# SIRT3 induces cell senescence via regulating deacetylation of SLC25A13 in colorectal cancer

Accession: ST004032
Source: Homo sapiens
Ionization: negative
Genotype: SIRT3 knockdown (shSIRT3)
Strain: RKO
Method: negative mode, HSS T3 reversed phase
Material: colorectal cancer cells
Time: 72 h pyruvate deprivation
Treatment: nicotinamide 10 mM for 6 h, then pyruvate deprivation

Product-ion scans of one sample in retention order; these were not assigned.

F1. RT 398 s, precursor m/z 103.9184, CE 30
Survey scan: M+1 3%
Dominant [>60%]:
103.9184
Trace [<5%]:
75.0070 / 72.9913 / 87.9234 / 59.0121

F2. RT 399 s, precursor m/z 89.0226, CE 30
Dominant [>60%]:
89.0226
Major [25-60%]:
60.9914
Trace [<5%]:
71.0122 / 87.0068 / 59.0120

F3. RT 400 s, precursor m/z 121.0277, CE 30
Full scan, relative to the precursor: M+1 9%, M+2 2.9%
Dominant [>60%]:
121.0277
Minor [5-25%]:
94.0280
Trace [<5%]:
108.0198 / 66.0331

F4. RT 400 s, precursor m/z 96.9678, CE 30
Dominant [>60%]:
78.9572
Minor [5-25%]:
96.9678

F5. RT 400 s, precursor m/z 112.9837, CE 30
Dominant [>60%]:
68.9939
Major [25-60%]:
69.0328
Minor [5-25%]:
85.0278
Trace [<5%]:
112.9839 / 71.0119

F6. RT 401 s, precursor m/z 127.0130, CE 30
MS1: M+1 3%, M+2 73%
Dominant [>60%]:
127.0129
Minor [5-25%]:
82.0279 / 68.9713 / 84.0438
Trace [<5%]:
83.0484 / 57.0773

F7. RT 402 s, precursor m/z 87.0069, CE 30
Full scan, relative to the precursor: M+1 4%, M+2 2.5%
Dominant [>60%]:
87.0069
Minor [5-25%]:
68.9173
Trace [<5%]:
59.0121 / 85.3529 / 61.4505

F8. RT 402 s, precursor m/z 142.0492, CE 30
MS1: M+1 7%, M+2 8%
Dominant [>60%]:
142.0491
Minor [5-25%]:
99.0429 / 59.0123
Trace [<5%]:
120.9753

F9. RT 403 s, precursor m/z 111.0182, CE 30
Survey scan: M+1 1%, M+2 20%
Dominant [>60%]:
111.0181
Trace [<5%]:
68.0123 / 67.0172 / 83.0119 / 70.0277

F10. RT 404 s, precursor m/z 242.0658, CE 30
Dominant [>60%]:
213.9151 / 103.9184 / 149.9114
Major [25-60%]:
112.0386 / 195.9045 / 242.0658
Minor [5-25%]:
198.0757 / 78.9572 / 61.9866 / 122.8924 / 85.0277 / 167.9221 / 110.0229
Trace [<5%]:
111.0308 / 131.0329 / 87.0434 / 59.0121 / 200.0548

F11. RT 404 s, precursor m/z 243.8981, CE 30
Dominant [>60%]:
61.9866
Major [25-60%]:
197.9050 / 243.8982
Minor [5-25%]:
124.8893 / 99.9238
Trace [<5%]:
103.9184 / 215.9192

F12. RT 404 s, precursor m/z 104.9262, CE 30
Dominant [>60%]:
104.9262
Major [25-60%]:
87.9235 / 75.0069 / 72.9914
Minor [5-25%]:
59.0121
Trace [<5%]:
89.9238 / 71.0412

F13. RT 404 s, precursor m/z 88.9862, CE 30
Dominant [>60%]:
60.9914
Major [25-60%]:
88.9862
Minor [5-25%]:
71.0120
Trace [<5%]:
87.0069

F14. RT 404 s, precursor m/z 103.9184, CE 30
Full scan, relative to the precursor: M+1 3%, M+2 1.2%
Dominant [>60%]:
103.9184
Trace [<5%]:
72.9914 / 75.0069 / 87.9236 / 59.0120 / 70.0268 / 85.9279

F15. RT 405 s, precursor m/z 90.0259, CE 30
Dominant [>60%]:
90.0259
Minor [5-25%]:
60.9913 / 61.9947 / 62.9955

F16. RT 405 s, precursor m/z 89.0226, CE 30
Dominant [>60%]:
89.0226
Major [25-60%]:
60.9914
Trace [<5%]:
71.0120 / 87.0070 / 59.0122

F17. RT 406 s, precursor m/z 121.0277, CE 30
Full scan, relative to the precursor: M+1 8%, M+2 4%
Dominant [>60%]:
121.0277
Minor [5-25%]:
94.0280
Trace [<5%]:
108.0199 / 66.0330 / 93.0328

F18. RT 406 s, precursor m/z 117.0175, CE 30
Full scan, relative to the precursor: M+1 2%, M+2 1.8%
Dominant [>60%]:
73.0277
Minor [5-25%]:
117.0175 / 99.9240 / 99.0069 / 74.0229 / 59.0121
Trace [<5%]:
72.0074 / 74.0309 / 71.0482

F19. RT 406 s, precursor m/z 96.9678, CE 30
Dominant [>60%]:
78.9572
Minor [5-25%]:
96.9678

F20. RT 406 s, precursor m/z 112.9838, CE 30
Dominant [>60%]:
68.9938
Major [25-60%]:
69.0328
Minor [5-25%]:
85.0276 / 112.9835
Trace [<5%]:
72.0072

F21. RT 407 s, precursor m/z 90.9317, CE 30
Dominant [>60%]:
90.9317
Trace [<5%]:
62.9955 / 65.0128 / 50.9601

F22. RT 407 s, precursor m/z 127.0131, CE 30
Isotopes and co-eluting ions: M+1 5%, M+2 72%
Dominant [>60%]:
127.0129
Minor [5-25%]:
68.9708 / 82.0281 / 84.0437 / 68.9674 / 85.0278 / 83.0482

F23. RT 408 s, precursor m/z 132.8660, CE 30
Dominant [>60%]:
132.8660
Major [25-60%]:
107.0345
Minor [5-25%]:
92.0236
Trace [<5%]:
115.0017 / 71.0120 / 115.9192

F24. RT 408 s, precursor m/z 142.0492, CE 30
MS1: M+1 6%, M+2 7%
Dominant [>60%]:
142.0491
Minor [5-25%]:
99.0433 / 114.0538 / 71.0483
Trace [<5%]:
111.0541 / 100.0385

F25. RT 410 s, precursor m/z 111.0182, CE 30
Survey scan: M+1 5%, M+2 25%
Dominant [>60%]:
111.0182
Trace [<5%]:
68.0123 / 67.0285 / 67.0171 / 68.0158 / 70.0283 / 72.0542

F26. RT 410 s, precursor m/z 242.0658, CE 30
Dominant [>60%]:
213.9152 / 103.9184 / 149.9113
Major [25-60%]:
112.0386 / 195.9045
Minor [5-25%]:
242.0657 / 198.0755 / 78.9572 / 167.9218 / 61.9865 / 122.8923 / 110.0228
Trace [<5%]:
85.0276 / 111.0309 / 131.0336 / 214.9155 / 87.0435

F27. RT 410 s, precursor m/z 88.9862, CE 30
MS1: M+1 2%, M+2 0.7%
Dominant [>60%]:
60.9914
Major [25-60%]:
88.9862
Minor [5-25%]:
71.0122
Trace [<5%]:
87.0069 / 59.0119

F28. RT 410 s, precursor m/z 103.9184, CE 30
Dominant [>60%]:
103.9184
Minor [5-25%]:
72.9913
Trace [<5%]:
75.0070 / 87.9234 / 59.0121 / 70.0270

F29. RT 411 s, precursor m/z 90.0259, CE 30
Dominant [>60%]:
90.0259
Minor [5-25%]:
60.9914 / 61.9950 / 62.9956
Trace [<5%]:
72.0155

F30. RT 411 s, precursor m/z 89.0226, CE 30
Dominant [>60%]:
89.0226
Major [25-60%]:
60.9914
Trace [<5%]:
71.0121 / 87.0069 / 59.0121
